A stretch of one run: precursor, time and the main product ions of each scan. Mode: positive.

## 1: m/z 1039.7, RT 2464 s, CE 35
```
502.4/464
503.5/90
520.3/999
521.4/190
534.3/63
703.3/75
704.4/30
810.9/83
811.9/54
813.0/13
867.3/10
980.4/20
```

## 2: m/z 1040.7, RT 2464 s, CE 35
```
502.4/515
503.3/128
504.4/16
520.3/999
521.4/273
522.4/35
534.4/64
605.3/12
644.4/16
685.6/13
703.3/132
704.2/16
705.3/10
812.4/14
```

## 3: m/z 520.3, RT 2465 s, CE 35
```
184.2/999
185.2/40
502.3/465
503.4/122
```

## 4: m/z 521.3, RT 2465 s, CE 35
```
184.1/999
185.1/66
186.2/14
502.4/599
503.4/118
504.3/21
```

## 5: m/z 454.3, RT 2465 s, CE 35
```
282.3/23
313.4/802
314.4/94
393.2/49
436.2/999
437.3/109
```

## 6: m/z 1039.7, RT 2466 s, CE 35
```
502.4/464
503.5/82
520.2/999
521.4/152
534.4/75
591.0/10
644.3/12
703.3/80
704.3/30
810.4/18
811.1/132
812.1/20
980.3/24
```

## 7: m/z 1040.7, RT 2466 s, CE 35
```
443.6/11
502.4/457
503.4/141
504.5/10
520.3/999
521.3/256
522.4/41
534.4/60
644.4/12
703.3/122
704.4/23
811.2/38
812.3/42
980.6/11
```

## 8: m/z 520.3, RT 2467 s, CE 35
```
184.1/999
185.1/38
502.4/425
503.4/112
```

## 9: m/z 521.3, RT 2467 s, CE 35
```
184.1/999
185.1/45
502.4/491
503.5/132
504.4/19
```

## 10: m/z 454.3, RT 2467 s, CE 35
```
282.4/15
313.4/731
314.5/81
393.1/59
436.2/999
437.3/74
```

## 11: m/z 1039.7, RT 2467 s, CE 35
```
308.2/11
443.3/20
502.4/459
503.4/110
520.3/999
521.4/193
534.3/42
644.5/11
703.4/88
704.5/26
811.1/164
812.1/40
930.9/18
980.6/14
```

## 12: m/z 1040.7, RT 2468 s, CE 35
```
443.5/13
502.4/430
503.5/118
520.3/999
521.4/273
522.2/56
534.4/61
703.3/113
704.2/34
705.4/13
812.1/40
813.1/20
981.8/16
```

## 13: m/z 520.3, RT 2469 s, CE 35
```
184.1/999
185.1/41
502.4/425
503.4/122
```

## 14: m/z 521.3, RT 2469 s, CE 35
```
184.1/999
185.1/61
502.4/515
503.4/140
504.5/19
```

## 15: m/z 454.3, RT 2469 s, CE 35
```
282.5/13
313.3/743
314.4/41
393.2/54
436.2/999
437.1/67
```

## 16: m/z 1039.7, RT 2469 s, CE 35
```
443.5/22
502.4/375
503.5/128
520.2/999
521.3/190
534.3/47
703.5/80
704.3/13
810.8/174
811.8/99
980.4/16
981.4/14
```

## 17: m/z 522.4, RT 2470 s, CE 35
```
184.1/999
185.1/59
502.4/541
503.4/168
504.4/24
```

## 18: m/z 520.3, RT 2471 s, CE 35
```
184.1/999
185.2/49
502.4/505
503.4/119
```

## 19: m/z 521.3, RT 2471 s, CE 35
```
184.1/999
185.2/54
502.4/538
503.4/143
504.5/16
```

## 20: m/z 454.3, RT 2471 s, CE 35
```
184.2/11
282.3/18
313.4/726
314.3/60
393.2/52
436.2/999
437.2/59
```

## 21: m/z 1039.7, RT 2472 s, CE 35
```
375.8/35
502.5/522
503.5/124
520.3/999
521.3/147
534.4/31
703.5/84
704.3/52
806.5/14
810.8/93
811.5/200
812.1/12
815.5/40
935.8/15
967.7/11
1020.8/12
```

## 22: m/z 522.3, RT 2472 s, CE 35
```
184.1/999
185.1/71
186.2/13
502.4/535
503.4/155
504.4/24
```

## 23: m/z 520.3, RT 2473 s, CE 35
```
184.1/999
185.1/47
502.4/455
503.5/99
```

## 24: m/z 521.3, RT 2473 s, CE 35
```
184.1/999
185.1/49
502.4/511
503.5/126
504.4/29
```

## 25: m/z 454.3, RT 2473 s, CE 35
```
184.2/14
282.4/20
313.4/755
314.4/95
393.3/61
436.2/999
437.2/75
```

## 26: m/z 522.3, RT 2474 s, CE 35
```
184.1/999
185.2/60
502.4/579
503.4/151
504.4/24
```

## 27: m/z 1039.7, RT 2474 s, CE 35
```
439.5/15
443.4/16
471.4/29
502.5/666
503.6/125
520.3/999
521.4/340
534.1/55
592.6/27
598.6/27
599.3/17
609.6/18
644.5/30
652.4/59
667.7/23
703.2/64
704.5/29
803.5/43
811.3/429
812.3/37
901.0/18
946.5/20
951.8/38
980.6/27
992.8/11
```

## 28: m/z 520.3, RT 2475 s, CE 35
```
184.1/999
185.2/51
502.5/549
503.5/71
```

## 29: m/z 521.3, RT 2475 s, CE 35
```
184.1/999
185.1/64
502.5/520
503.5/122
504.5/15
```

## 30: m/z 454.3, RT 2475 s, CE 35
```
282.5/32
313.4/690
314.4/109
393.2/50
436.2/999
437.2/114
```

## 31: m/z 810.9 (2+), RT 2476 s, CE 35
```
308.3/75
439.3/43
665.9/184
666.5/120
667.5/34
680.0/980
681.1/227
722.7/257
723.8/39
727.7/146
736.4/955
737.0/999
738.1/103
780.3/55
788.2/278
789.0/58
793.1/126
794.1/64
994.5/106
995.5/34
1065.5/128
1066.6/94
1164.6/398
1165.6/192
1166.7/71
1221.6/146
1222.7/125
1223.7/38
```

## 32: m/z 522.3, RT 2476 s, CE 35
```
184.1/999
185.1/64
502.4/562
503.4/164
504.5/27
```

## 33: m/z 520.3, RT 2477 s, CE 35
```
184.1/999
185.1/50
502.4/450
503.4/120
```

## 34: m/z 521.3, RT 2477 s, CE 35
```
184.1/999
185.1/52
502.4/548
503.4/134
504.4/19
```

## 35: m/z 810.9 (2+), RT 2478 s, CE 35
```
308.2/43
421.3/33
456.3/37
665.9/194
666.6/141
671.6/30
680.1/999
681.1/203
722.7/304
723.5/41
727.7/61
736.5/939
737.1/849
738.0/78
780.4/34
787.9/164
788.6/166
793.3/94
794.1/39
994.5/60
1065.5/93
1066.6/74
1164.6/262
1165.7/146
1166.5/67
1221.6/164
1222.7/91
1223.7/32
```

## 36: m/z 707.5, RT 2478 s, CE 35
```
316.6/15
317.4/35
335.6/20
457.5/11
540.7/11
577.7/29
595.5/999
596.6/233
613.5/10
689.5/18
```

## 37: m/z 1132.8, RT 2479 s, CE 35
```
665.2/20
892.4/12
1043.6/35
1083.6/13
1101.5/999
1102.5/52
```

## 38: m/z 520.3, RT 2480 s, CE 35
```
184.1/999
185.2/56
502.4/484
503.4/126
```

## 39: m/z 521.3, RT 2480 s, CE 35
```
184.1/999
185.2/45
502.4/584
503.4/130
504.4/16
```

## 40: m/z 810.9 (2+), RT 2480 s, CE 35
```
308.2/71
456.2/42
666.1/301
666.9/49
679.8/529
680.6/448
681.5/52
722.7/197
723.6/59
727.7/91
728.5/52
736.5/999
737.1/759
738.1/71
788.2/307
789.1/49
793.4/153
794.5/47
994.6/50
995.6/40
1065.5/140
1066.6/98
1164.6/304
1165.7/180
1166.8/37
1221.7/131
1222.7/75
1223.6/37
```

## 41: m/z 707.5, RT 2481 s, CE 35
```
317.3/43
318.4/11
475.2/11
521.7/23
559.5/17
565.6/11
576.6/13
577.6/26
595.5/999
596.6/187
613.6/21
689.6/18
```

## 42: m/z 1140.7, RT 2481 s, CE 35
```
872.2/13
914.5/15
992.8/13
1010.7/28
1011.5/21
1012.6/17
1053.6/37
1054.5/20
1055.6/25
1081.7/999
1082.7/599
1083.7/256
1084.6/77
1094.1/13
1111.8/32
1112.8/15
1121.6/387
1122.7/185
1123.7/105
1124.8/19
```

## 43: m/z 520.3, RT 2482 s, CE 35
```
184.1/999
185.2/34
502.4/484
503.5/115
```

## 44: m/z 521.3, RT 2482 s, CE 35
```
184.1/999
185.1/54
186.0/10
502.4/483
503.4/115
504.4/28
```

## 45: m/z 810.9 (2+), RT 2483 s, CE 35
```
308.2/44
456.3/38
538.3/32
666.1/224
667.1/94
680.1/902
681.1/147
722.4/104
723.1/139
727.7/127
728.6/34
736.4/799
737.1/999
780.0/38
788.1/243
789.1/46
793.3/105
794.1/59
994.5/71
995.6/45
1065.6/137
1066.6/74
1164.5/285
1165.6/131
1166.5/66
1221.6/160
1222.7/73
1223.6/40
```

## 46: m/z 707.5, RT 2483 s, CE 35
```
317.2/25
335.2/12
337.4/11
577.6/23
595.4/999
596.5/228
613.7/10
689.3/24
```

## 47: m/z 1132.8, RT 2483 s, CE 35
```
665.4/23
1043.3/43
1083.7/23
1101.5/999
1102.5/55
```

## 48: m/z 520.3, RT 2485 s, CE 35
```
184.1/999
185.2/37
502.4/441
503.4/113
```

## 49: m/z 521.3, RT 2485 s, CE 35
```
184.1/999
185.2/55
502.4/488
503.4/116
504.4/19
```

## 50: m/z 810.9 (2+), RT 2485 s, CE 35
```
308.3/58
456.4/52
665.8/129
666.5/210
667.3/50
679.0/40
680.1/919
681.1/239
722.6/302
727.7/97
728.5/65
736.4/932
737.1/999
738.0/78
780.3/60
788.1/264
788.9/161
793.1/153
794.2/100
994.5/68
995.4/54
1065.8/169
1066.9/51
1164.6/335
1165.5/174
1166.6/71
1221.6/188
1222.6/104
```

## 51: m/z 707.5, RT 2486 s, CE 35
```
315.4/16
317.6/13
335.3/16
521.5/35
577.6/27
595.5/999
596.6/196
613.6/12
688.3/12
689.5/20
690.4/12
```

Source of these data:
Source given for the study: Solanum melongena
MS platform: LTQ-FT (Thermo Fisher Scientific)
Sample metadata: tissue: peel of fruit; cultivar: Senryounigou; organism: Solanum melongena
Title: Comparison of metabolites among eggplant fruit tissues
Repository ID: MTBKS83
